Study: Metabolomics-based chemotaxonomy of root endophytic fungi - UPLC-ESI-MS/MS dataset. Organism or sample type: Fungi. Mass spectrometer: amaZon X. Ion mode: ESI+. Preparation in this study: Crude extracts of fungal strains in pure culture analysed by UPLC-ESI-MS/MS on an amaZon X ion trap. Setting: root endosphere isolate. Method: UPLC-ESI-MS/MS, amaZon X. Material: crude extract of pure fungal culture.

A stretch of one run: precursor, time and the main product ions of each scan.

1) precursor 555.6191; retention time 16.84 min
221.115; 21 | 301.164; 36 | 327.166; 64 | 355.166; 21 | 371.190; 68 | 385.391; 21 | 488.769; 20 | 493.272; 31 | 496.258; 21 | 509.278; 26 | 536.214; 18 | 537.351; 51 | 538.431; 42 | 539.337; 100

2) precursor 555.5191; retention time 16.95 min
283.195; 35 | 325.306; 40 | 326.953; 28 | 327.168; 32 | 371.131; 100 | 471.221; 43 | 473.332; 33 | 496.346; 39 | 507.178; 36 | 509.358; 52 | 511.282; 83 | 537.302; 69 | 538.500; 47 | 539.142; 37

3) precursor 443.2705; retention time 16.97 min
261.098; 100 | 275.743; 24 | 311.286; 42 | 357.048; 44 | 363.145; 30 | 373.101; 25 | 383.178; 30 | 385.205; 72 | 387.192; 26 | 399.195; 39 | 400.351; 26 | 425.230; 48 | 426.399; 26 | 427.218; 32

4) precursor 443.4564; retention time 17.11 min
261.104; 78 | 306.763; 37 | 311.263; 57 | 357.061; 50 | 359.175; 27 | 385.130; 45 | 385.319; 46 | 387.174; 28 | 399.255; 82 | 423.359; 35 | 425.325; 38 | 426.180; 31 | 427.296; 47 | 441.338; 100

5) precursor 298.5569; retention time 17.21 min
123.053; 100 | 186.143; 9 | 252.771; 16 | 256.241; 85 | 268.240; 38

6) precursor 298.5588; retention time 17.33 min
183.177; 65 | 185.135; 4 | 212.146; 29 | 213.924; 6 | 250.803; 49 | 251.990; 44 | 256.241; 83 | 263.178; 81 | 268.053; 46 | 268.283; 100 | 270.147; 44

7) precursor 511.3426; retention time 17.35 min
176.966; 28 | 242.222; 22 | 283.186; 98 | 327.181; 94 | 385.268; 22 | 443.144; 25 | 463.334; 26 | 465.244; 53 | 466.228; 48 | 492.407; 32 | 493.263; 76 | 494.482; 30 | 495.308; 100 | 509.228; 23

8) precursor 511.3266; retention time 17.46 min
283.182; 81 | 327.166; 30 | 342.788; 33 | 360.170; 36 | 430.050; 32 | 442.773; 33 | 443.050; 33 | 449.294; 29 | 465.324; 60 | 467.221; 49 | 492.479; 39 | 493.339; 73 | 494.509; 50 | 495.222; 100

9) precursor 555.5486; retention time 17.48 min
259.062; 14 | 283.295; 14 | 301.273; 14 | 327.102; 34 | 328.137; 18 | 371.200; 38 | 429.214; 14 | 489.079; 20 | 509.310; 15 | 511.215; 27 | 536.495; 15 | 537.402; 79 | 538.543; 100 | 539.319; 73

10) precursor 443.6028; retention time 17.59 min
226.929; 36 | 252.959; 30 | 261.148; 53 | 306.797; 78 | 308.821; 31 | 311.294; 86 | 356.947; 51 | 374.069; 30 | 385.234; 100 | 399.153; 74 | 417.430; 31 | 423.314; 37 | 425.429; 35 | 427.259; 61

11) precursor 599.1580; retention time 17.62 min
415.230; 19 | 430.754; 17 | 511.172; 23 | 531.281; 20 | 551.853; 25 | 553.539; 22 | 555.273; 59 | 579.403; 22 | 580.564; 21 | 581.322; 46 | 582.268; 22 | 583.217; 24 | 596.942; 100 | 597.285; 40

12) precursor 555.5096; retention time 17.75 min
327.170; 24 | 371.170; 73 | 429.302; 27 | 511.201; 26 | 513.302; 100 | 514.280; 37 | 532.832; 24 | 536.435; 51 | 537.351; 80 | 538.288; 28 | 538.529; 31 | 539.225; 44 | 545.263; 53 | 545.790; 52

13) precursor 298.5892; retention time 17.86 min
155.110; 36 | 198.903; 84 | 213.142; 27 | 216.834; 13 | 239.140; 22 | 253.119; 100 | 260.897; 41 | 268.241; 27 | 274.720; 22 | 278.209; 33 | 280.177; 34 | 281.178; 20 | 282.303; 46 | 295.928; 44

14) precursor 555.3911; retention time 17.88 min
327.117; 41 | 371.217; 41 | 511.328; 38 | 513.232; 64 | 515.294; 34 | 532.513; 29 | 536.112; 46 | 536.514; 68 | 537.009; 30 | 537.395; 100 | 538.497; 67 | 539.309; 70 | 544.782; 59 | 545.245; 51

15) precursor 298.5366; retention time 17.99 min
109.111; 62 | 155.100; 70 | 159.147; 36 | 203.116; 21 | 215.022; 23 | 219.022; 39 | 240.115; 41 | 245.084; 64 | 246.146; 24 | 255.167; 32 | 261.222; 32 | 273.728; 100 | 274.866; 32 | 279.209; 29

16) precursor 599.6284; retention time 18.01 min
259.033; 28 | 306.284; 28 | 483.209; 29 | 485.317; 39 | 514.556; 30 | 519.862; 31 | 533.805; 29 | 551.362; 32 | 555.286; 100 | 556.306; 36 | 576.408; 29 | 576.839; 31 | 580.199; 44 | 594.197; 34

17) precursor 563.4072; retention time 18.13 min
238.993; 40 | 252.024; 40 | 275.103; 41 | 394.225; 47 | 485.774; 43 | 516.022; 43 | 520.967; 42 | 531.382; 40 | 540.461; 46 | 542.088; 44 | 543.294; 47 | 543.896; 67 | 545.218; 100 | 546.596; 76

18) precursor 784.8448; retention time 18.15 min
412.162; 57 | 502.241; 49 | 531.678; 47 | 589.239; 45 | 599.513; 100 | 611.376; 51 | 718.310; 61 | 719.806; 43 | 749.689; 67 | 761.922; 64 | 765.056; 47 | 765.552; 87 | 768.930; 71 | 771.715; 69

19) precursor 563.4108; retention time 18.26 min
483.240; 61 | 518.397; 39 | 519.278; 31 | 522.459; 31 | 523.534; 31 | 524.866; 42 | 540.518; 34 | 542.227; 100 | 542.874; 33 | 544.322; 82 | 545.792; 96 | 547.229; 72 | 555.148; 30 | 560.647; 41

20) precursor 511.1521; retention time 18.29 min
327.145; 70 | 402.398; 40 | 423.291; 40 | 436.044; 42 | 437.273; 56 | 444.978; 79 | 446.285; 38 | 461.053; 38 | 483.231; 56 | 487.879; 38 | 491.208; 51 | 493.300; 44 | 493.679; 42 | 495.364; 100

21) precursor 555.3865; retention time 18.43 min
388.809; 37 | 455.224; 99 | 493.192; 82 | 509.722; 64 | 511.271; 100 | 512.209; 78 | 512.906; 39 | 515.257; 40 | 535.920; 51 | 537.338; 50 | 539.302; 92 | 540.235; 40 | 540.974; 55 | 547.710; 52

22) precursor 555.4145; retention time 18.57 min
438.092; 54 | 455.174; 100 | 474.205; 73 | 476.347; 46 | 494.190; 71 | 497.846; 44 | 506.151; 40 | 508.025; 82 | 509.715; 48 | 510.963; 44 | 526.121; 59 | 530.548; 71 | 538.025; 72 | 539.253; 63

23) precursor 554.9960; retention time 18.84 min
301.043; 32 | 371.033; 41 | 433.032; 27 | 455.249; 48 | 477.211; 26 | 502.053; 32 | 510.114; 27 | 511.186; 100 | 529.953; 48 | 531.850; 37 | 533.707; 31 | 536.604; 36 | 538.105; 38 | 546.367; 41

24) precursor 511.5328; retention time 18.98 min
413.163; 65 | 423.097; 70 | 437.983; 74 | 445.272; 62 | 463.717; 100 | 467.061; 94 | 468.104; 68 | 470.897; 83 | 477.962; 62 | 485.527; 91 | 490.462; 65 | 493.016; 78 | 506.293; 97 | 508.844; 73

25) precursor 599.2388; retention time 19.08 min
222.272; 14 | 391.212; 55 | 456.897; 31 | 527.117; 39 | 531.653; 16 | 543.303; 31 | 546.084; 22 | 555.059; 24 | 556.084; 46 | 562.679; 19 | 568.418; 34 | 570.553; 19 | 581.293; 100 | 581.990; 29

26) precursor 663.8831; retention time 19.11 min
387.272; 7 | 495.264; 13 | 521.710; 14 | 526.553; 8 | 549.272; 5 | 551.275; 100 | 552.266; 29 | 553.351; 6 | 606.851; 11 | 607.329; 87 | 608.377; 39 | 644.741; 5 | 647.491; 8 | 653.178; 16

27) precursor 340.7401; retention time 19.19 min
119.122; 31 | 149.172; 38 | 160.940; 64 | 161.149; 37 | 205.241; 46 | 220.823; 29 | 229.093; 47 | 231.116; 29 | 257.178; 34 | 295.117; 100 | 297.123; 61 | 299.147; 29 | 312.164; 31 | 312.898; 39

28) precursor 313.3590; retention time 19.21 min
109.047; 100 | 135.022; 25 | 151.115; 34 | 167.178; 20 | 202.178; 17 | 263.991; 41 | 267.094; 45 | 285.156; 32 | 289.834; 20 | 293.834; 27 | 294.093; 18 | 295.203; 27 | 295.803; 47 | 296.369; 21

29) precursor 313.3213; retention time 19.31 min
109.017; 58 | 137.084; 43 | 165.084; 56 | 176.990; 63 | 179.116; 73 | 197.116; 59 | 210.971; 75 | 227.059; 42 | 230.147; 40 | 240.022; 100 | 267.170; 84 | 285.178; 46 | 298.959; 56 | 308.865; 60

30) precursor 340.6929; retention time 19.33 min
107.119; 64 | 137.053; 56 | 175.189; 70 | 218.241; 63 | 223.178; 68 | 243.071; 67 | 265.226; 57 | 279.106; 100 | 283.209; 78 | 293.854; 66 | 297.897; 56 | 311.156; 73 | 324.268; 79 | 327.809; 55
